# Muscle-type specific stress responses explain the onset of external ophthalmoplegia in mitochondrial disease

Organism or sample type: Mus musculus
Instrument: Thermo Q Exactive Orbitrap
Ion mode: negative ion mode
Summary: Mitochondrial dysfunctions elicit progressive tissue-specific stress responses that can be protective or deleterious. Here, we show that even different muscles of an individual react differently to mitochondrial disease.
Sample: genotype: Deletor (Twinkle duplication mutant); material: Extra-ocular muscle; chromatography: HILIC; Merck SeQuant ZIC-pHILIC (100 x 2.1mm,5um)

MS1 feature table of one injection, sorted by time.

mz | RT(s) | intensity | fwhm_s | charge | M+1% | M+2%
309.172 | 134 | 1.5e6 | 19 | - | - | -
220.147 | 134 | 1.4e6 | 12 | - | - | -
301.239 | 134 | 9.7e5 | 21 | - | - | -
698.440 | 134 | 8.6e5 | 12 | - | - | -
509.289 | 134 | 8.5e5 | 17 | - | - | -
191.137 | 134 | 6.1e5 | 13 | - | - | -
280.236 | 136 | 3.9e6 | 15 | - | - | -
255.251 | 136 | 3.6e6 | 19 | - | - | -
255.197 | 136 | 3.6e6 | 9 | - | - | -
285.243 | 136 | 3.6e6 | 16 | 1 | 29 | -
341.270 | 136 | 2.3e6 | 15 | - | - | -
483.442 | 136 | 2.2e6 | 7 | - | - | -
267.233 | 136 | 2.1e6 | 15 | - | - | -
239.129 | 136 | 1.6e6 | 10 | - | - | -
314.242 | 136 | 1.4e6 | 8 | - | - | -
297.207 | 136 | 1.3e6 | 9 | - | - | -
249.153 | 136 | 1.2e6 | 12 | - | - | -
327.290 | 136 | 9.6e5 | 20 | - | - | -
339.254 | 136 | 8.5e5 | 17 | - | - | -
312.299 | 136 | 7.6e5 | 21 | - | - | -
199.170 | 137 | 4.5e6 | 10 | - | - | -
283.192 | 137 | 2.7e6 | 13 | - | - | -
327.254 | 137 | 2.0e6 | 19 | - | - | -
255.207 | 137 | 1.4e6 | 14 | - | - | -
419.321 | 137 | 1.3e6 | 27 | - | - | -
283.389 | 137 | 1.2e6 | 16 | - | - | -
355.286 | 137 | 1.0e6 | 20 | - | - | -
325.238 | 137 | 8.7e5 | 12 | - | - | -
61.005 | 138 | 4.7e6 | 19 | - | - | -
241.181 | 138 | 4.5e6 | 10 | - | - | -
236.105 | 138 | 3.7e6 | 9 | - | - | -
585.511 | 138 | 3.3e6 | 12 | 1 | 38 | -
213.186 | 138 | 3.2e6 | 12 | - | - | -
221.155 | 138 | 3.0e6 | 12 | - | - | -
277.181 | 138 | 2.5e6 | 10 | - | - | -
329.234 | 138 | 2.0e6 | 26 | - | - | -
170.131 | 138 | 2.0e6 | 3 | - | - | -
193.090 | 138 | 1.5e6 | 10 | - | - | -
239.060 | 138 | 1.1e6 | 14 | - | - | -
271.191 | 138 | 1.1e6 | 12 | - | - | -
192.145 | 138 | 4.7e5 | 12 | - | - | -
91.649 | 138 | 4.6e5 | 20 | - | - | -
435.250 | 139 | 4.2e6 | 15 | - | - | -
227.165 | 139 | 3.8e6 | 10 | - | - | -
243.196 | 139 | 3.4e6 | 15 | - | - | -
257.212 | 139 | 3.1e6 | 10 | - | - | -
614.547 | 139 | 3.0e6 | 12 | - | - | -
163.123 | 139 | 1.6e6 | 14 | - | - | -
112.052 | 139 | 8.6e5 | 147 | - | - | -
347.200 | 139 | 6.0e5 | 8 | - | - | -
418.318 | 140 | 4.1e6 | 24 | - | - | -
329.270 | 140 | 3.3e6 | 22 | - | - | -
388.299 | 140 | 2.2e6 | 22 | 1 | 25 | -
227.084 | 140 | 2.0e6 | 10 | - | - | -
390.286 | 140 | 1.7e6 | 21 | - | - | -
285.280 | 140 | 1.6e6 | 21 | - | - | -
309.207 | 140 | 1.0e6 | 8 | - | - | -
427.307 | 140 | 1.0e6 | 10 | - | - | -
185.155 | 140 | 9.8e5 | 10 | - | - | -
225.186 | 140 | 9.5e5 | 14 | - | - | -
243.160 | 140 | 8.6e5 | 23 | - | - | -
269.176 | 141 | 1.4e6 | 8 | - | - | -
217.053 | 141 | 1.3e6 | 14 | - | - | -
373.260 | 141 | 1.2e6 | 16 | - | - | -
443.302 | 141 | 1.0e6 | 10 | - | - | -
398.328 | 141 | 8.3e5 | 12 | - | - | -
177.121 | 141 | 7.9e5 | 12 | - | - | -
278.089 | 141 | 7.5e5 | 10 | - | - | -
273.207 | 141 | 5.8e5 | 16 | - | - | -
61.006 | 142 | 4.1e6 | 6 | - | - | -
401.291 | 142 | 3.6e6 | 28 | 1 | 37 | -
255.344 | 142 | 1.9e6 | 6 | - | - | -
253.145 | 142 | 1.9e6 | 9 | - | - | -
287.223 | 142 | 1.6e6 | 19 | - | - | -
436.254 | 142 | 7.9e5 | 17 | - | - | -
156.116 | 144 | 4.7e6 | 9 | 2 | 16 | -
213.150 | 144 | 4.1e6 | 12 | 1 | 16 | -
371.281 | 144 | 1.6e6 | 21 | - | - | -
255.160 | 144 | 1.6e6 | 10 | - | - | -
229.181 | 144 | 1.4e6 | 17 | - | - | -
187.134 | 144 | 1.3e6 | 13 | - | - | -
619.292 | 144 | 1.0e6 | 10 | - | - | -
308.296 | 144 | 8.9e5 | 15 | - | - | -
373.296 | 144 | 8.0e5 | 12 | - | - | -
244.200 | 144 | 6.1e5 | 12 | - | - | -
285.171 | 144 | 5.4e5 | 22 | - | - | -
205.160 | 144 | 4.2e5 | 8 | - | - | -
337.331 | 145 | 2.0e6 | 30 | - | - | -
241.145 | 145 | 1.6e6 | 13 | - | - | -
171.139 | 145 | 1.2e6 | 14 | - | - | -
178.129 | 145 | 9.3e5 | 8 | - | - | -
330.273 | 145 | 8.3e5 | 26 | - | - | -
522.283 | 145 | 8.1e5 | 19 | - | - | -
194.989 | 145 | 6.6e5 | 13 | - | - | -
330.237 | 145 | 5.7e5 | 13 | - | - | -
397.344 | 145 | 3.3e5 | 15 | - | - | -
255.339 | 146 | 1.4e6 | 6 | - | - | -
185.137 | 146 | 9.6e5 | 13 | - | - | -
257.139 | 146 | 7.3e5 | 22 | - | - | -
461.312 | 147 | 9.4e5 | 15 | - | - | -
351.218 | 147 | 8.7e5 | 14 | - | - | -
271.264 | 147 | 8.0e5 | 13 | - | - | -
211.134 | 147 | 6.6e5 | 15 | - | - | -
599.320 | 147 | 6.5e5 | 13 | - | - | -
370.333 | 147 | 6.0e5 | 12 | - | - | -
380.317 | 147 | 5.1e5 | 12 | - | - | -
229.217 | 147 | 4.9e5 | 20 | - | - | -
479.278 | 147 | 4.7e5 | 9 | - | - | -
61.005 | 148 | 5.1e6 | 9 | - | - | -
199.134 | 148 | 4.6e6 | 12 | - | - | -
201.113 | 148 | 3.3e6 | 10 | - | - | -
173.118 | 148 | 1.7e6 | 14 | - | - | -
215.165 | 148 | 1.6e6 | 22 | - | - | -
524.278 | 148 | 1.2e6 | 12 | - | - | -
171.121 | 148 | 8.3e5 | 23 | - | - | -
149.609 | 148 | 7.9e5 | 9 | - | - | -
155.108 | 148 | 7.4e5 | 22 | - | - | -
341.234 | 148 | 5.8e5 | 10 | - | - | -
343.213 | 148 | 4.9e5 | 13 | - | - | -
269.139 | 148 | 4.8e5 | 7 | - | - | -
125.097 | 148 | 3.5e5 | 5 | - | - | -
149.108 | 149 | 4.6e6 | 9 | - | - | -
299.223 | 149 | 2.0e6 | 20 | 1 | 30 | -
257.248 | 149 | 9.3e5 | 17 | - | - | -
283.391 | 149 | 6.4e5 | 16 | - | - | -
395.244 | 149 | 4.9e5 | 9 | - | - | -
163.061 | 149 | 3.2e5 | 16 | - | - | -
243.233 | 151 | 1.5e6 | 20 | - | - | -
257.176 | 151 | 1.3e6 | 19 | - | - | -
91.040 | 151 | 4.0e5 | 29 | - | - | -
177.092 | 151 | 4.0e5 | 12 | - | - | -
197.118 | 151 | 3.5e5 | 22 | - | - | -
227.129 | 152 | 1.2e6 | 19 | - | - | -
343.249 | 152 | 6.4e5 | 16 | - | - | -
315.145 | 152 | 6.1e5 | 16 | - | - | -
130.087 | 152 | 3.2e5 | 5 | - | - | -
143.108 | 153 | 4.0e6 | 16 | - | - | -
478.294 | 153 | 1.2e6 | 16 | 1 | 34 | -
321.044 | 153 | 8.3e5 | 10 | - | - | -
211.098 | 153 | 8.3e5 | 9 | - | - | -
194.082 | 153 | 7.2e5 | 23 | - | - | -
225.113 | 153 | 5.8e5 | 20 | - | - | -
462.299 | 153 | 3.6e5 | 20 | - | - | -
219.175 | 153 | 3.4e5 | 13 | - | - | -
259.192 | 153 | 3.0e5 | 19 | - | - | -
255.127 | 154 | 7.4e5 | 12 | - | - | -
241.108 | 154 | 4.2e5 | 26 | - | - | -
185.118 | 155 | 5.3e6 | 13 | 1 | 14 | -
226.181 | 155 | 6.8e5 | 19 | - | - | -
249.171 | 155 | 6.0e5 | 7 | - | - | -
283.140 | 155 | 4.8e5 | 9 | - | - | -
285.207 | 156 | 2.9e6 | 12 | - | - | -
201.150 | 156 | 1.5e6 | 9 | - | - | -
165.041 | 156 | 1.1e6 | 14 | - | - | -
163.105 | 156 | 8.6e5 | 14 | - | - | -
215.129 | 156 | 8.3e5 | 24 | - | - | -
305.152 | 156 | 5.5e5 | 7 | - | - | -
170.131 | 156 | 3.5e5 | 9 | - | - | -
60.980 | 158 | 3.8e6 | 3 | - | - | -
286.079 | 158 | 1.7e6 | 14 | - | - | -
142.602 | 158 | 1.3e6 | 10 | - | - | -
197.082 | 158 | 5.8e5 | 24 | - | - | -
168.103 | 158 | 4.6e5 | 8 | - | - | -
476.278 | 158 | 2.7e5 | 15 | - | - | -
223.134 | 158 | 1.9e5 | 7 | - | - | -
482.216 | 159 | 8.2e5 | 7 | - | - | -
61.006 | 160 | 5.4e6 | 12 | - | - | -
315.218 | 160 | 5.1e5 | 27 | - | - | -
129.092 | 161 | 1.9e6 | 16 | - | - | -
153.019 | 161 | 8.6e5 | 14 | - | - | -
452.278 | 161 | 6.9e5 | 13 | - | - | -
317.161 | 161 | 5.2e5 | 14 | - | - | -
213.113 | 162 | 1.3e6 | 16 | - | - | -
175.098 | 162 | 1.0e6 | 15 | - | - | -
313.202 | 162 | 5.9e5 | 8 | - | - | -
217.181 | 162 | 4.2e5 | 19 | - | - | -
268.203 | 162 | 2.9e5 | 8 | - | - | -
156.097 | 163 | 7.2e5 | 12 | - | - | -
228.161 | 163 | 6.5e5 | 12 | - | - | -
187.134 | 165 | 1.6e6 | 12 | - | - | -
229.156 | 165 | 4.8e5 | 14 | - | - | -
514.284 | 165 | 4.4e5 | 15 | - | - | -
599.321 | 165 | 3.8e5 | 10 | - | - | -
188.039 | 165 | 3.3e5 | 9 | - | - | -
500.279 | 165 | 2.5e5 | 10 | - | - | -
62.013 | 165 | 2.1e5 | 5 | - | - | -
195.066 | 166 | 6.6e5 | 10 | - | - | -
86.025 | 166 | 4.0e5 | 15 | - | - | -
102.056 | 166 | 2.3e5 | 8 | - | - | -
271.191 | 167 | 3.0e6 | 10 | 1 | 18 | -
135.594 | 167 | 1.6e6 | 8 | - | - | -
341.161 | 167 | 7.7e5 | 9 | - | - | -
255.160 | 167 | 4.2e5 | 16 | - | - | -
163.077 | 167 | 3.6e5 | 23 | - | - | -
283.141 | 167 | 2.1e5 | 9 | - | - | -
164.108 | 167 | 2.0e5 | 7 | - | - | -
297.171 | 168 | 1.3e6 | 9 | 1 | 20 | -
291.137 | 168 | 6.9e5 | 6 | - | - | -
418.245 | 168 | 6.6e5 | 14 | - | - | -
170.119 | 168 | 4.2e5 | 13 | - | - | -
